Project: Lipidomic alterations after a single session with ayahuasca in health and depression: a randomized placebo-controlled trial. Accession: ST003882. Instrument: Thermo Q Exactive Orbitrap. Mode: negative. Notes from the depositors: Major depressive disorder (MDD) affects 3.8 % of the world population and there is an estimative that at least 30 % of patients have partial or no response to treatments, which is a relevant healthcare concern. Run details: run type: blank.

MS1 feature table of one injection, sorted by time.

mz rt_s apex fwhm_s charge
217.013 795 5.9e5 11 -
300.081 795 4.8e5 21 -
141.022 795 4.8e5 13 -
198.976 795 4.4e5 15 -
223.020 795 4.4e6 19 -
145.051 795 3.3e6 21 -
116.973 795 3.1e6 23 -
143.991 795 2.7e6 22 -
173.045 795 1.1e6 76 -
118.970 795 1.1e6 26 -
216.991 795 6.9e5 6 -
465.987 795 6.5e5 16 -
230.028 795 6.3e5 11 -
141.011 795 5.0e5 7 -
198.048 795 4.8e5 24 -
305.023 796 4.2e6 15 -
219.977 796 3.8e6 60 -
387.026 796 2.3e6 13 -
520.971 796 7.9e5 13 -
227.053 796 7.9e5 13 -
627.019 796 7.3e5 12 -
383.984 797 1.2e6 20 -
440.965 797 5.6e5 14 -
239.054 797 5.4e5 6 -
596.957 797 5.0e5 16 -
274.962 797 1.9e6 26 -
143.035 797 5.7e5 18 -
373.010 797 4.9e5 13 -
141.017 798 7.5e7 41 1
545.015 798 1.8e6 19 1
232.925 798 5.1e5 15 -
306.026 798 4.2e5 15 -
209.067 798 4.0e5 29 -
291.008 799 6.4e5 12 -
531.000 799 6.4e5 14 -
178.978 799 4.9e5 44 -
434.948 799 4.0e5 19 -
574.966 799 6.0e5 13 -
381.009 800 1.2e7 22 -
192.959 800 7.2e6 35 1
463.013 800 4.8e6 19 1
356.965 800 2.3e6 22 1
301.981 800 1.4e6 24 -
818.591 800 4.8e5 20 -
301.078 800 4.6e5 25 -
613.002 800 4.5e5 5 -
127.001 801 3.5e6 17 -
434.932 801 5.2e5 14 -
558.988 801 4.6e5 12 -
451.292 802 1.4e6 17 1
176.981 802 9.9e5 53 -
318.995 802 5.8e5 14 -
254.961 802 4.9e5 14 -
541.973 802 4.3e5 17 -
178.943 802 4.2e5 12 -
382.013 802 1.4e6 21 -
448.997 802 1.3e6 12 -
352.929 802 1.2e6 14 -
400.998 802 1.1e6 15 -
276.959 802 6.9e5 24 -
447.035 803 7.0e5 22 1
688.989 803 4.1e5 10 -
366.994 804 2.2e6 14 1
432.951 804 1.2e6 16 1
254.949 804 1.1e6 12 -
377.967 804 9.5e5 14 -
394.981 804 9.0e5 11 -
302.999 804 7.0e5 24 -
203.983 804 5.5e5 23 -
202.987 805 1.1e7 22 1
442.980 805 1.9e6 12 -
187.010 805 1.7e6 17 1
524.983 805 1.5e6 11 1
459.970 805 7.5e5 18 -
467.313 805 6.7e5 14 -
269.013 805 6.5e5 15 -
428.915 805 4.6e5 12 -
309.032 805 4.5e5 24 -
236.992 805 3.1e6 16 1
300.010 805 2.6e6 27 1
284.030 805 1.0e6 19 1
270.926 805 5.9e5 14 -
519.031 805 4.0e5 18 -
284.991 806 3.0e6 15 -
476.985 806 1.8e6 13 1
344.999 806 1.2e6 11 1
686.569 806 1.1e6 3 -
778.587 806 9.3e5 3 -
703.005 806 8.4e5 18 -
606.986 806 8.2e5 11 -
600.969 806 8.0e5 9 1
514.954 806 6.9e5 17 -
650.952 806 6.0e5 10 -
427.002 806 4.3e5 14 -
360.977 807 2.8e6 13 -
350.948 807 1.6e6 17 -
285.026 807 9.4e5 22 -
574.951 807 9.1e5 7 1
334.970 807 7.4e5 12 -
697.991 807 5.9e5 9 -
